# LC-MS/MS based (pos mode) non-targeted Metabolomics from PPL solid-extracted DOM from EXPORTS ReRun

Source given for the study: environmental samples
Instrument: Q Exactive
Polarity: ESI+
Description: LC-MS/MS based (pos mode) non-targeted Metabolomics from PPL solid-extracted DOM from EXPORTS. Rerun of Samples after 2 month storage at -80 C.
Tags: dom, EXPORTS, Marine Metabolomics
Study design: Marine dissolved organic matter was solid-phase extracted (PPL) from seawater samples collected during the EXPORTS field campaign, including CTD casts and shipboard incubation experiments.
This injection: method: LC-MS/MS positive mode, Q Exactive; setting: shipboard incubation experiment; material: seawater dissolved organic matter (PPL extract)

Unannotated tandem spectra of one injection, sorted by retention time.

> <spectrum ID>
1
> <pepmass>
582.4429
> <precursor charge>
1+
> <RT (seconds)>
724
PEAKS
(52.990 | 5), (59.966 | 7), (74.097 | 100), (80.948 | 9)
(125.962 | 6), (143.000 | 6), (169.099 | 7), (252.092 | 7)
(257.735 | 7), (303.324 | 16), (357.145 | 15)

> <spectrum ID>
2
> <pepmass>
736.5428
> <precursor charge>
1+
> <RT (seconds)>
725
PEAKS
(57.071 | 14), (74.097 | 100), (130.984 | 4), (245.974 | 4)
(303.342 | 9), (357.146 | 16), (383.141 | 4), (433.968 | 4)
(439.201 | 5), (455.358 | 11), (457.375 | 10), (495.269 | 9)
(551.321 | 5)

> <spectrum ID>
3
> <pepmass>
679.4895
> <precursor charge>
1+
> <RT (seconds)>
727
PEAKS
(74.097 | 100), (217.275 | 17), (303.318 | 6), (303.350 | 5)
(320.020 | 5), (353.159 | 5), (357.147 | 12), (551.700 | 5)
(594.572 | 5)

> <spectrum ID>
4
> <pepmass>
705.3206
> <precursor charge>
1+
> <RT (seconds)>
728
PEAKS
(74.097 | 26), (83.087 | 6), (102.889 | 6), (295.237 | 7)
(357.147 | 78), (371.163 | 100), (526.034 | 8), (701.915 | 7)
(705.314 | 23)

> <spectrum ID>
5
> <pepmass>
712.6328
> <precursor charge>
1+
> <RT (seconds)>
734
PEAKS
(50.937 | 2), (74.097 | 3), (90.977 | 2), (224.052 | 2)
(308.125 | 2), (347.385 | 2), (400.892 | 2), (431.361 | 28)
(457.376 | 33), (712.633 | 100)

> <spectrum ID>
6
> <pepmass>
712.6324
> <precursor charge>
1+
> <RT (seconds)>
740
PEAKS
(100.940 | 3), (303.336 | 6), (394.346 | 3), (431.362 | 26)
(457.376 | 29), (561.337 | 3), (655.278 | 3), (712.633 | 100)

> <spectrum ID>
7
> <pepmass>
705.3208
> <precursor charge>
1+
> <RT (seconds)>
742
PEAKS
(59.966 | 5), (74.097 | 13), (178.209 | 5), (347.970 | 5)
(357.147 | 100), (370.009 | 6), (371.163 | 95), (419.926 | 6)
(705.314 | 20)

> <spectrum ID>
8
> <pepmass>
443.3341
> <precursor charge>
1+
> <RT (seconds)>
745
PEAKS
(59.077 | 3), (74.097 | 4), (80.949 | 3), (116.979 | 3)
(118.151 | 3), (151.172 | 3), (183.900 | 3), (185.028 | 3)
(263.279 | 3), (273.229 | 3), (339.899 | 3), (385.179 | 13)
(394.121 | 3), (443.335 | 100)

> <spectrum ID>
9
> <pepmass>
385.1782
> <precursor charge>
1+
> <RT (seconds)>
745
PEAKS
(74.097 | 11), (184.883 | 7), (188.796 | 5), (385.180 | 100)

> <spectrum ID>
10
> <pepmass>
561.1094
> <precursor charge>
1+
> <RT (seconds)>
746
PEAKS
(220.025 | 10), (357.096 | 4), (357.147 | 100), (398.172 | 5)
(425.133 | 9)

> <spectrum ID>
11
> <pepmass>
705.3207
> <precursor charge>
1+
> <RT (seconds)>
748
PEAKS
(74.097 | 16), (179.886 | 5), (224.032 | 10), (357.147 | 85)
(371.115 | 8), (371.163 | 100), (534.991 | 6), (705.319 | 9)

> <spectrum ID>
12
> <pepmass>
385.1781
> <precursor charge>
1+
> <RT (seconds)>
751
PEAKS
(74.097 | 6), (303.333 | 8), (385.179 | 100)

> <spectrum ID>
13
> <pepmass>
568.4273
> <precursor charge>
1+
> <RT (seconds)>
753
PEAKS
(74.097 | 100), (157.048 | 6), (177.197 | 6), (262.848 | 5)
(303.315 | 18), (303.354 | 12), (552.841 | 6)

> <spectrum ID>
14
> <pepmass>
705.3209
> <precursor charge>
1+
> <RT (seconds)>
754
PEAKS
(74.097 | 20), (105.068 | 5), (224.026 | 6), (224.046 | 8)
(231.038 | 5), (357.147 | 100), (371.114 | 8), (371.163 | 99)
(398.081 | 6), (517.470 | 5), (705.316 | 16)

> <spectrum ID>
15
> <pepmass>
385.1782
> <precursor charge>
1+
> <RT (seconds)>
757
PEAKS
(218.065 | 24), (303.329 | 5), (385.179 | 100)

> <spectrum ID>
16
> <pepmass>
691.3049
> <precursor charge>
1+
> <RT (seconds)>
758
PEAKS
(74.097 | 12), (154.122 | 4), (357.147 | 100), (371.158 | 5)
(398.173 | 6), (571.412 | 4)

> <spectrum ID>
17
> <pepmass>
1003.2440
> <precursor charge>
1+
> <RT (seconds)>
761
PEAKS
(73.047 | 5), (80.101 | 5), (290.845 | 6), (303.317 | 13)
(309.279 | 12), (537.860 | 6), (1003.244 | 100)

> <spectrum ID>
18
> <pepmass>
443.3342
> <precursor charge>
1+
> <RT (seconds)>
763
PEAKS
(80.949 | 5), (158.892 | 3), (385.178 | 11), (443.335 | 100)

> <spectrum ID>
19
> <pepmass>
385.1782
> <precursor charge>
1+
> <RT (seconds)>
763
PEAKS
(187.805 | 5), (219.065 | 13), (219.090 | 10), (303.331 | 7)
(385.179 | 100)

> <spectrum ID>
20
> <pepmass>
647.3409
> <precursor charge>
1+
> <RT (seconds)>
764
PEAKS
(71.929 | 6), (99.086 | 6), (131.877 | 5), (178.196 | 6)
(303.316 | 12), (303.351 | 8), (527.388 | 18), (615.396 | 5)
(647.339 | 100)

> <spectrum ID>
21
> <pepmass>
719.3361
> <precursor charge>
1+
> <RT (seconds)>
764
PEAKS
(87.093 | 4), (195.811 | 3), (357.148 | 18), (371.163 | 100)
(385.178 | 11), (412.187 | 6), (646.750 | 4), (705.490 | 4)
(719.334 | 13)

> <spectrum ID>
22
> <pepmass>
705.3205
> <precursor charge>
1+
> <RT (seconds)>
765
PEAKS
(74.097 | 19), (303.330 | 4), (357.096 | 4), (357.147 | 91)
(371.108 | 3), (371.162 | 100), (398.173 | 3), (412.189 | 4)
(705.321 | 18)

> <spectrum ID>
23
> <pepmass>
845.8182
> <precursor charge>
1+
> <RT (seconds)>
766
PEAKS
(74.097 | 30), (210.185 | 100), (227.212 | 25), (474.429 | 6)
(491.455 | 7)

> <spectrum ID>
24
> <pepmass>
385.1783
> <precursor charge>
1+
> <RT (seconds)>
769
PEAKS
(55.066 | 3), (185.143 | 4), (218.065 | 23), (376.787 | 4)
(385.179 | 100)

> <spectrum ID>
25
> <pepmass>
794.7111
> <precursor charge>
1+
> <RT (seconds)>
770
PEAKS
(74.097 | 16), (106.085 | 4), (303.312 | 7), (303.352 | 6)
(357.146 | 6), (422.355 | 4), (513.438 | 59), (600.919 | 4)
(794.710 | 100)

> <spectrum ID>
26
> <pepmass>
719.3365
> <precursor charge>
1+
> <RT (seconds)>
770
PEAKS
(58.976 | 4), (94.941 | 4), (217.176 | 23), (217.202 | 6)
(303.342 | 5), (357.147 | 14), (371.163 | 100), (385.178 | 9)
(412.190 | 4), (449.431 | 3), (469.852 | 3), (719.334 | 9)

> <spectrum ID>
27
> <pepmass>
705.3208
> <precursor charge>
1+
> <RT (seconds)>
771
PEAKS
(74.097 | 12), (357.097 | 4), (357.147 | 94), (371.162 | 100)
(398.172 | 3), (412.191 | 5), (705.320 | 17)

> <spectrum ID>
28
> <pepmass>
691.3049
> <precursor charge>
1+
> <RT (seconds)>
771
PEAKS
(74.097 | 19), (154.123 | 5), (171.149 | 5), (220.856 | 6)
(220.881 | 5), (357.147 | 100), (371.163 | 13), (398.175 | 4)
(571.416 | 8)

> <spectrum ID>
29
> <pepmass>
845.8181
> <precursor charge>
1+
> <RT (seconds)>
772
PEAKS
(74.097 | 12), (210.185 | 100), (220.022 | 4), (227.212 | 28)
(371.164 | 3), (474.432 | 6), (491.457 | 10)

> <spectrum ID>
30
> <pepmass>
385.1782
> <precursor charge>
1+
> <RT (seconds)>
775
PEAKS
(74.097 | 4), (164.149 | 3), (219.082 | 16), (246.922 | 4)
(303.321 | 5), (330.864 | 4), (385.179 | 100)

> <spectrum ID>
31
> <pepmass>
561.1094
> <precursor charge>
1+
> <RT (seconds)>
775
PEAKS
(55.001 | 4), (90.977 | 4), (218.050 | 6), (218.076 | 11)
(303.325 | 5), (348.993 | 3), (357.096 | 4), (357.147 | 100)
(398.173 | 4), (425.132 | 5)

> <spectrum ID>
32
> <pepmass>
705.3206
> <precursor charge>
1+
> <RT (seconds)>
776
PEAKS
(74.097 | 13), (207.897 | 3), (303.323 | 7), (357.147 | 95)
(371.163 | 100), (398.176 | 3), (412.191 | 6), (469.068 | 3)
(705.318 | 16)

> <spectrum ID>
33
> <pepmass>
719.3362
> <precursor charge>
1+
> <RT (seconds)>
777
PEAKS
(303.324 | 10), (357.146 | 10), (371.163 | 100), (385.176 | 8)
(389.295 | 3), (412.188 | 4), (719.330 | 10)

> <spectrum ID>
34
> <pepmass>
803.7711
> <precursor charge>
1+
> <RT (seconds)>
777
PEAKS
(56.050 | 3), (74.097 | 4), (81.070 | 3), (168.138 | 100)
(185.165 | 66), (220.881 | 6), (357.148 | 5), (432.382 | 10)
(449.413 | 12)

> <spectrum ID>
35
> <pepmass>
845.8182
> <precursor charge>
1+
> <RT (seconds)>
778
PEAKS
(74.097 | 26), (75.100 | 3), (210.163 | 5), (210.185 | 100)
(227.212 | 22), (371.161 | 6), (474.429 | 4), (491.454 | 9)

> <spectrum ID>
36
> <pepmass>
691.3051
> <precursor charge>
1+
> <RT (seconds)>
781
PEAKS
(74.097 | 28), (146.102 | 3), (179.228 | 3), (222.144 | 7)
(357.147 | 100), (371.164 | 28), (398.175 | 4), (429.123 | 4)
(571.415 | 9), (650.969 | 3)

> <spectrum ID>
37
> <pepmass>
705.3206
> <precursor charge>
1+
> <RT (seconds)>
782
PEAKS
(74.097 | 7), (303.324 | 6), (357.096 | 5), (357.147 | 98)
(371.163 | 100), (412.191 | 4), (705.320 | 13)

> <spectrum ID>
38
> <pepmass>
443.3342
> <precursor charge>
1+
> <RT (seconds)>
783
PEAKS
(70.913 | 3), (217.185 | 30), (292.731 | 3), (303.332 | 7)
(385.176 | 16), (443.335 | 100)

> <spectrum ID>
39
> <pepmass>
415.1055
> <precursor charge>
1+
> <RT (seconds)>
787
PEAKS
(73.047 | 7), (80.948 | 21), (82.945 | 4), (91.058 | 16)
(219.842 | 8), (344.977 | 16), (357.096 | 4), (357.147 | 100)
(398.172 | 3)

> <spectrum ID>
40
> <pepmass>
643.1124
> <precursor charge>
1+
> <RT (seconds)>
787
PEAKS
(90.977 | 10), (217.243 | 7), (217.269 | 16), (303.326 | 4)
(371.108 | 3), (371.162 | 100), (412.185 | 4), (439.151 | 12)
